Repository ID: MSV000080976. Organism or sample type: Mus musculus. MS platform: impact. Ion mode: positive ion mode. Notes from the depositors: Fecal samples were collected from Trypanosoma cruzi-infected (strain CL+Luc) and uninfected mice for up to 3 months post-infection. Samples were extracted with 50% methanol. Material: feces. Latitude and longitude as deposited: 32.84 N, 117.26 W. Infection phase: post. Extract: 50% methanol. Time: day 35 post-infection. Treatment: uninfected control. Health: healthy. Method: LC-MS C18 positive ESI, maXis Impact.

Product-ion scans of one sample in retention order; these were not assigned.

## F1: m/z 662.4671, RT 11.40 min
660.440:100 660.188:90 659.439:86 424.273:75 388.252:70 659.680:63 133.089:58 497.326:58 504.828:50 461.297:50 511.334:49 175.141:45 446.288:45 519.334:45

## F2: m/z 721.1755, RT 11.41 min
467.312:100 460.304:91 489.321:87 409.268:83 438.291:76 431.284:74 679.463:73 518.344:72 447.294:63 505.336:63 117.095:62 402.260:61 607.405:59 433.277:59

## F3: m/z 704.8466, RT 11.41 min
701.815:100 703.226:93 702.974:71 701.480:56 702.146:55 438.288:55 467.312:47 687.140:45 496.328:41 409.271:40 447.293:38 686.806:36 679.460:34 389.254:33

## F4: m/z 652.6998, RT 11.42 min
649.431:100 446.288:81 468.301:68 540.363:64 133.091:62 388.247:59 562.372:58 453.290:53 482.317:53 533.345:52 424.274:50 409.267:50 475.306:48 613.413:47

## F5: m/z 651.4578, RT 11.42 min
649.432:100 648.439:88 648.932:77 649.187:75 562.374:70 504.327:66 525.353:62 417.268:62 475.311:55 540.362:55 446.282:54 533.854:53 133.091:53 467.310:50

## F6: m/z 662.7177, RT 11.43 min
117.096:100 453.297:90 659.688:82 621.417:81 505.326:80 660.185:79 490.308:74 373.241:67 133.090:66 475.310:66 482.318:65 175.138:64 644.693:63 555.372:63

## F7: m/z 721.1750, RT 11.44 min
460.302:100 467.311:87 431.279:87 489.325:86 447.297:78 433.278:74 607.403:71 438.291:69 665.444:69 409.270:68 621.419:63 373.241:59 389.254:59 547.368:58

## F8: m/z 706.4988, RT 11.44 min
438.291:100 409.269:87 703.227:83 467.313:81 679.461:73 389.255:73 621.420:70 496.331:69 505.335:68 563.378:66 703.476:64 447.294:64 380.248:59 687.140:58

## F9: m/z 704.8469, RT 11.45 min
703.227:100 467.314:95 679.461:89 438.291:88 447.298:80 409.269:79 496.335:77 505.335:73 621.420:71 389.254:68 563.380:62 554.374:59 701.813:55 409.771:54

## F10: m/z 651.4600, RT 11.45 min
648.440:100 649.442:93 424.276:90 504.330:81 648.687:80 447.284:80 563.370:78 453.302:64 562.369:62 540.356:61 438.290:59 649.187:59 417.258:58 409.267:56

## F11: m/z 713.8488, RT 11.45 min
711.473:100 711.227:83 711.727:58 117.096:58 710.973:58 409.272:40 460.305:40 489.325:37 518.347:35 467.311:34 175.137:33 431.282:33 438.293:33 711.811:30

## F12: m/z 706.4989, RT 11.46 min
438.290:100 467.311:100 447.295:92 409.270:88 679.463:76 505.337:71 380.250:71 496.335:70 389.254:66 621.420:62 525.353:60 563.378:54 117.096:54 703.230:53

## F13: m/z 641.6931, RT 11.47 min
638.427:100 511.332:66 446.292:56 569.372:52 453.295:51 410.260:50 395.247:50 519.334:50 475.308:49 461.300:48 117.097:48 432.273:48 417.269:45 504.332:45

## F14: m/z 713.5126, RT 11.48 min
711.477:100 711.226:97 710.973:68 711.730:44 711.974:34 711.815:31 447.293:29 460.303:29 687.141:28 117.096:26 467.313:26 175.138:25 518.341:24 679.460:20

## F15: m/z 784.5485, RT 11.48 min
784.538:100 117.095:4 706.487:4 526.345:3 555.366:3 721.163:3 505.340:3 468.302:3 706.147:3 380.252:3 468.805:3 439.283:2 739.487:2 438.296:2

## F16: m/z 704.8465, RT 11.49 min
438.292:100 467.310:99 409.269:96 447.294:94 679.461:93 496.332:89 621.418:88 563.377:75 505.337:75 389.252:73 380.248:63 117.095:62 496.835:55 525.352:53

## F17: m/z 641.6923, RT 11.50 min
424.277:100 403.251:99 475.812:79 446.284:73 432.276:73 511.341:70 504.331:68 453.297:64 584.386:59 468.297:56 569.379:54 477.301:53 366.232:52 374.233:52

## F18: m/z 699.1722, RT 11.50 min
438.290:100 409.268:93 447.293:91 467.310:83 496.331:66 117.096:66 525.353:61 505.335:58 380.249:53 679.458:51 563.377:51 175.137:49 389.249:47 621.413:46

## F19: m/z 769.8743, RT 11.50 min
721.161:100 721.497:79 475.309:71 706.488:53 720.829:53 446.285:47 706.143:47 563.376:46 447.298:42 117.096:42 679.458:42 453.292:42 496.337:41 87.050:40

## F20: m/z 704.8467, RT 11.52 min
438.290:100 467.312:90 447.294:87 409.269:82 496.332:78 679.459:74 389.253:74 621.420:70 563.379:62 505.336:61 117.096:56 525.352:55 380.248:52 467.812:48

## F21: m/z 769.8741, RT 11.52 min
721.162:100 706.150:89 706.485:70 438.293:60 721.493:52 446.287:51 467.309:51 117.096:47 496.329:47 720.830:47 388.246:46 447.295:45 737.501:44 679.461:43

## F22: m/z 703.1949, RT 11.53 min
447.294:100 467.312:100 438.290:92 409.270:90 496.333:89 679.460:88 700.469:77 505.337:77 700.219:72 621.419:69 380.249:64 389.252:64 563.378:63 525.354:60

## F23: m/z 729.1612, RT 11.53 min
706.485:100 706.151:81 706.822:74 707.157:33 707.487:13 707.826:6 725.830:6 726.160:6 711.471:4 725.496:4 726.488:4 726.826:4 710.972:3 711.225:3

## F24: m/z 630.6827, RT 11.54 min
226.956:100 117.098:86 627.171:79 627.423:63 431.279:63 627.665:62 438.291:60 115.080:59 540.372:59 158.966:59 380.760:57 504.326:57 526.343:56 547.370:56

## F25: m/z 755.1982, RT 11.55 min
706.486:100 706.822:80 706.156:62 707.154:30 467.314:29 395.255:21 737.500:19 482.317:19 453.296:17 389.253:17 424.276:16 438.289:16 496.338:15 511.334:15

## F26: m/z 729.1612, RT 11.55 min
706.153:100 706.486:99 706.822:73 707.154:35 707.490:14 725.494:7 726.171:4 725.830:4 711.471:4 707.822:4 710.977:3 726.820:3 727.480:3 726.492:3

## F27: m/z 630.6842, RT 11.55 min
497.322:100 226.956:85 627.172:71 548.369:65 158.972:59 446.285:58 482.318:55 518.347:55 496.332:53 511.336:51 380.244:49 569.885:48 628.418:48 475.307:48

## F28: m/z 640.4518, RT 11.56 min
637.676:100 360.212:87 637.414:86 563.370:80 576.383:79 496.326:78 389.255:77 380.249:72 460.311:71 621.422:71 424.273:70 497.334:67 569.876:65 432.277:65

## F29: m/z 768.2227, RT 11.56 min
446.289:100 447.293:90 475.309:85 706.824:85 721.503:85 417.267:84 533.351:78 721.166:77 737.508:77 438.288:77 706.485:76 504.329:75 117.096:72 226.955:71

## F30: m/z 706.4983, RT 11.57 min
467.311:100 438.289:99 409.269:98 679.459:92 447.296:89 496.332:88 505.334:80 621.418:74 563.377:72 525.353:69 380.249:64 389.254:64 467.812:63 554.373:52

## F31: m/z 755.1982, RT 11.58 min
706.487:100 706.150:85 706.819:59 467.312:43 511.336:38 117.096:38 424.273:35 438.289:33 409.272:32 380.246:32 540.359:31 395.250:31 453.295:31 496.331:31

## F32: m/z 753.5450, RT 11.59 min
706.487:100 706.150:90 482.313:39 706.819:37 409.270:34 467.313:34 424.273:33 117.095:33 438.289:31 453.297:31 395.251:28 511.336:24 709.466:23 453.799:23

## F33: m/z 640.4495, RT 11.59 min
447.279:100 409.268:78 496.331:74 534.343:70 409.768:69 380.250:63 389.236:62 505.318:61 612.421:59 554.374:59 438.283:58 621.414:55 467.309:53 402.764:51

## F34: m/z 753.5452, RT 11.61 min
706.154:100 706.488:91 706.826:67 453.294:47 707.157:46 395.254:43 424.274:40 750.753:38 453.793:37 409.266:35 482.316:35 540.362:35 117.096:34 737.497:33

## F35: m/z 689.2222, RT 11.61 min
687.146:100 686.804:100 687.470:50 686.455:21 117.098:20 108.090:20 447.284:17 563.371:17 686.213:15 233.179:15 685.703:15 157.128:14 664.439:13 670.220:13

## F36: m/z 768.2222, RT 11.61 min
447.294:100 562.372:58 226.956:54 175.137:53 706.490:51 505.338:50 621.413:50 417.268:49 706.150:49 388.245:48 438.294:46 409.775:46 389.250:45 475.313:45

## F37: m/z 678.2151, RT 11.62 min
674.700:100 674.952:89 675.205:57 505.324:56 117.095:52 555.365:52 663.700:50 438.291:49 540.361:47 613.407:47 526.350:45 675.445:45 175.139:43 621.420:43

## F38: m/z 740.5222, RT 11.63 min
740.511:100 467.309:5 721.164:5 721.497:4 438.290:3 679.465:3 505.340:3 496.335:3 460.302:3 117.096:3 720.828:3 389.252:3 409.274:3 737.494:3

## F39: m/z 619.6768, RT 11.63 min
619.668:100 617.415:6 519.335:3 617.902:2 573.357:2 554.378:2 133.091:2 409.266:2 429.293:2 467.321:2 351.231:2 81.037:2 547.362:2 505.343:2

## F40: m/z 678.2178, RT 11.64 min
674.952:100 417.270:84 504.331:82 562.369:82 482.321:78 674.695:78 175.139:72 675.458:69 496.335:68 584.391:68 468.301:65 526.345:64 467.313:62 599.400:61

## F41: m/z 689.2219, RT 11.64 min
689.212:100 687.135:21 686.809:15 687.472:12 117.097:7 87.050:5 685.967:5 686.458:5 175.135:4 670.469:4 686.113:4 157.126:4 475.308:3 461.286:3

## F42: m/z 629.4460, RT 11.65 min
525.356:100 467.317:94 496.330:75 389.249:64 431.278:64 158.970:60 583.398:60 226.954:57 447.296:57 402.265:56 438.293:53 526.348:52 467.821:52 425.266:50

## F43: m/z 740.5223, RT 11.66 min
737.500:100 489.325:93 447.294:91 431.282:82 496.330:79 175.137:75 438.291:73 460.304:71 402.262:68 467.312:65 117.096:60 525.356:56 373.240:53 409.267:52

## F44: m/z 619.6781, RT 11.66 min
467.313:100 617.412:95 617.911:78 496.332:76 525.351:71 438.796:59 431.286:57 176.071:56 395.261:54 409.768:53 574.372:51 505.336:50 439.281:49 573.361:49

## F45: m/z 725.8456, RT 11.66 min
706.487:100 706.153:89 706.821:51 707.158:20 496.335:12 438.291:8 525.352:8 409.270:7 621.420:7 389.254:7 554.381:7 467.313:7 707.489:7 505.334:7

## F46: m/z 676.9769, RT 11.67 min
676.967:100 526.343:55 496.330:41 674.456:39 674.700:37 117.097:37 675.447:36 424.272:35 591.389:33 674.212:31 541.344:31 673.950:30 446.285:28 410.264:27

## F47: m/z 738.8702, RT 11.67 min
736.739:100 431.283:81 736.494:80 467.312:76 736.994:74 737.245:66 447.292:61 621.420:59 525.354:57 433.279:56 460.305:55 505.336:55 402.263:53 489.326:53

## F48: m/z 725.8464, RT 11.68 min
706.487:100 706.154:80 706.822:46 707.155:29 467.311:20 447.299:17 438.291:17 409.274:15 679.460:13 525.352:12 707.490:12 389.253:11 496.336:11 409.775:11

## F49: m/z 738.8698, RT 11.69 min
736.744:100 409.271:75 736.994:75 723.492:68 736.491:67 467.312:66 431.281:62 467.812:60 438.289:60 402.261:59 518.347:58 679.463:57 496.334:56 175.136:53

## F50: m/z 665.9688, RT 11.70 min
663.442:100 663.944:88 663.696:69 663.190:64 226.956:63 664.195:62 664.444:46 504.329:45 467.312:40 438.293:37 662.930:36 533.358:36 117.097:36 613.410:36

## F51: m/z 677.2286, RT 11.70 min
563.367:100 674.455:83 475.318:82 675.451:82 674.958:80 454.292:79 489.322:76 410.255:71 115.082:71 482.320:69 533.344:69 620.414:69 431.280:68 673.948:68

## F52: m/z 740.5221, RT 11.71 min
737.496:100 409.271:90 518.344:83 489.321:83 460.303:78 431.281:76 438.293:76 496.332:75 380.252:72 665.447:70 433.279:68 547.365:65 525.355:62 402.263:61

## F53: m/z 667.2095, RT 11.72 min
446.287:100 417.269:66 519.343:62 226.955:61 591.399:60 410.264:51 555.364:47 439.276:46 548.360:45 496.329:42 525.350:41 438.283:40 432.272:40 504.336:40

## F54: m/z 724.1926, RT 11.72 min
721.161:100 438.289:78 721.496:70 720.825:69 467.311:66 409.270:62 380.249:56 447.294:51 706.483:51 496.334:50 706.153:49 525.350:47 505.339:45 563.379:44

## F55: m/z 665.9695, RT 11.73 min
665.960:100 226.955:47 663.443:46 663.691:43 381.239:30 583.390:29 511.833:29 395.250:27 475.307:25 533.343:24 505.340:24 496.328:24 446.289:23 409.274:20

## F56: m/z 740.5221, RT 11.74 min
409.267:100 737.499:87 402.263:85 496.331:83 460.304:81 489.322:77 467.309:73 518.346:71 431.283:69 389.252:67 736.991:65 438.288:64 373.239:63 679.457:63

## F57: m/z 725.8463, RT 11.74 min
438.288:100 467.311:98 496.330:96 706.484:86 706.148:85 409.270:82 447.293:79 679.459:79 380.248:75 505.337:69 117.095:61 389.253:59 554.370:58 706.820:57

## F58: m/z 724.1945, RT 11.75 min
438.289:100 467.311:83 496.330:79 525.353:77 447.295:75 679.460:74 621.416:73 409.269:69 389.253:68 563.379:67 505.335:65 380.250:63 117.096:56 721.164:55

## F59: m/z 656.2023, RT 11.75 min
652.929:100 653.179:96 533.346:80 652.693:78 653.445:71 133.092:69 461.292:58 453.800:56 446.286:55 410.757:53 475.310:52 584.390:52 388.242:51 482.314:51

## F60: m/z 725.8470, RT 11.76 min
409.269:100 438.290:85 467.310:71 496.332:61 447.294:59 679.463:59 380.248:55 525.353:54 563.377:52 389.254:50 505.336:49 621.422:47 467.815:45 554.372:43

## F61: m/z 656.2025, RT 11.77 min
453.291:100 504.330:95 652.933:84 526.342:82 519.331:75 417.269:74 652.690:74 424.271:73 496.329:70 117.096:67 540.361:67 533.350:67 555.367:65 439.281:65

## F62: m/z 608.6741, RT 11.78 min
605.404:100 496.317:51 467.315:49 439.273:49 431.279:48 380.243:45 606.380:44 438.287:44

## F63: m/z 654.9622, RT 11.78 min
652.443:100 651.942:71 652.173:58 651.698:56 652.682:52 475.309:50 482.313:46 446.283:43 453.296:43 497.324:39 351.223:38 117.096:37 395.250:37 511.337:37

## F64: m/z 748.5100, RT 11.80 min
725.835:100 725.503:79 726.169:71 726.501:30 726.837:15 746.166:6 727.169:5 745.832:4 745.501:4 745.195:3 744.839:3 725.742:3 725.637:2 724.819:2

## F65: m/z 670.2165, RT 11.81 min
667.199:100 667.450:70 666.947:55 667.700:43 670.212:35 667.951:20 668.199:8 656.192:7 655.941:5 666.707:5 668.453:4 656.442:3 667.789:3 158.968:2

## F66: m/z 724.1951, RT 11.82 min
438.290:100 409.270:87 467.309:80 447.295:73 621.419:72 679.462:64 496.331:62 389.253:61 525.353:60 380.248:58 505.335:58 563.377:54 554.373:51 467.814:48

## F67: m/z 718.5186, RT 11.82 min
438.292:100 467.313:93 409.270:91 496.334:74 714.979:62 389.252:61 380.249:61 447.292:54 621.420:51 715.234:50 505.336:49 117.095:47 679.462:46 554.372:38

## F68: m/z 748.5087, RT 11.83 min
725.836:100 725.501:85 726.168:68 726.502:33 726.838:15 745.505:7 727.171:6 744.836:5 745.175:5 745.839:4 746.509:3 746.172:3 725.711:2

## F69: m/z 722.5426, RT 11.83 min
467.312:100 409.269:86 438.290:82 496.332:81 525.353:69 447.295:64 679.461:57 389.254:56 380.247:55 621.417:54 505.338:52 554.374:45 467.813:45 496.835:43

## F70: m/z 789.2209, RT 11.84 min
740.519:100 725.836:64 725.503:56 726.167:56 438.290:55 740.833:55 740.183:47 504.333:40 467.314:38 475.306:35 388.244:35 741.176:34 175.135:34 620.406:34

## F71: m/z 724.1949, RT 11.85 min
438.292:100 467.312:100 447.294:99 409.270:95 496.335:94 679.461:80 525.355:71 380.250:70 621.420:69 389.256:66 563.379:66 505.337:62 554.374:58 117.096:53

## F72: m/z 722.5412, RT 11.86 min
467.312:100 438.291:98 447.294:93 409.271:83 496.333:82 380.251:81 679.463:80 505.337:73 621.419:71 525.353:68 389.253:64 554.373:58 563.379:52 117.096:50

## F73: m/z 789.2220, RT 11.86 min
725.829:100 740.512:91 726.172:64 725.508:62 409.271:53 389.254:50 562.371:49 740.178:49 99.086:48 226.955:43 446.287:40 737.508:40 496.337:39 533.351:35

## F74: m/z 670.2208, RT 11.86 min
667.200:100 667.450:83 666.949:54 667.699:54 667.951:24 668.198:10 666.707:8 656.193:8 655.941:8 656.442:7 668.448:4 656.689:3 518.348:3 666.459:3

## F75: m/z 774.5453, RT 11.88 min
725.836:100 725.500:73 726.167:57 438.291:23 482.317:22 726.509:20 598.402:17 511.340:15 389.254:15 540.855:14 467.307:14 737.513:14 569.382:14 409.270:12

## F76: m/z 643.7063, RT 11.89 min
640.408:100 640.908:76 641.418:62 467.308:41 489.829:38 432.278:34 584.383:34 409.271:33 409.767:32 511.839:32 117.094:31 439.789:31 641.672:30 502.342:30

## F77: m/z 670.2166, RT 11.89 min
667.197:100 667.448:81 666.947:47 667.701:37 667.949:17 668.202:10 666.708:9 655.939:7 656.196:7 656.440:6 667.781:3 656.688:3 667.087:3 226.955:3

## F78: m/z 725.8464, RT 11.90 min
409.270:100 467.312:100 438.289:95 496.332:91 447.296:73 505.335:72 380.249:70 679.459:68 525.354:65 467.813:61 389.254:58 496.834:57 438.792:56 621.417:53

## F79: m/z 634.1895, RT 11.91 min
226.953:100 631.399:49 632.415:39 630.924:39 158.970:38 424.280:31 630.672:31 569.375:27 467.321:25 432.273:24 409.765:22 90.979:21 518.341:21 460.300:20

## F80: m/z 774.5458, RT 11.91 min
725.838:100 725.498:66 726.169:49 424.276:34 453.294:32 467.318:26 409.273:22 511.339:22 226.954:21 453.800:20 438.288:20 175.137:19 540.357:19 511.849:18

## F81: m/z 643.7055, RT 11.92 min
640.915:100 640.415:82 641.420:79 438.291:66 489.328:54 641.941:51 351.230:48 467.311:47 525.355:46 496.834:44 447.293:39 453.291:37 526.341:36 446.289:36

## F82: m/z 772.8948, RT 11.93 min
725.836:100 725.501:87 726.169:79 726.497:49 482.317:38 438.294:35 467.309:31 424.276:31 226.956:28 453.291:27 767.513:26 447.296:25 737.500:24 511.333:24

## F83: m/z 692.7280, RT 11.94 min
689.216:100 678.454:77 689.466:73 678.205:60 656.190:54 689.967:50 606.404:44 689.710:43 117.096:40 655.955:40 533.351:40 99.086:40 226.956:40 554.377:40

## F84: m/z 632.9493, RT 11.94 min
631.409:100 226.954:96 158.968:66 490.312:45 630.676:43 511.335:40 453.297:38 460.292:36 402.267:35 496.327:33 612.410:32 467.304:32 555.369:32 90.981:31

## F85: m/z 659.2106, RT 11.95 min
656.192:100 656.442:86 655.941:55 656.693:41 656.945:24 657.192:7 645.190:7 645.432:5 644.931:5 496.334:3 656.010:2 226.956:2 645.691:2 656.093:2

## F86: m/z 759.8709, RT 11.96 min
740.166:100 740.509:80 117.095:65 431.281:51 409.267:50 518.343:50 756.990:50 467.307:48 496.331:47 460.304:45 226.954:41 380.243:41 438.292:36 175.136:33

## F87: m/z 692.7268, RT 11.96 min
689.214:100 689.452:59 678.204:51 226.955:50 417.262:49 548.356:47 656.183:44 496.334:42 497.323:42 620.407:41 133.090:40 446.290:40 117.093:38 511.340:37

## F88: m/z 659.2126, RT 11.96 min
656.188:100 656.440:79 655.939:48 656.689:44 656.943:17 645.186:7 657.190:7 645.437:5 644.926:5 657.445:4 467.304:3 656.535:2 645.691:2

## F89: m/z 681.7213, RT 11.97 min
678.200:100 678.444:70 678.701:50 666.957:38 645.434:29 667.195:29 667.699:27 548.353:24 677.949:24 667.438:21 555.374:21 226.957:20 666.453:19 577.373:19

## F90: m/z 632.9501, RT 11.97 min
226.955:100 631.401:79 158.969:72 496.832:49 467.315:41 525.346:41 489.324:39 447.293:38 627.923:38 490.313:37 446.288:33 548.353:31 438.784:30 583.402:30

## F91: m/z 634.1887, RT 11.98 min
226.954:100 158.968:88 631.400:86 467.310:78 496.336:72 403.250:68 371.244:64 525.350:55 90.982:54 424.271:52 438.293:51 576.384:49 583.380:46 409.270:44
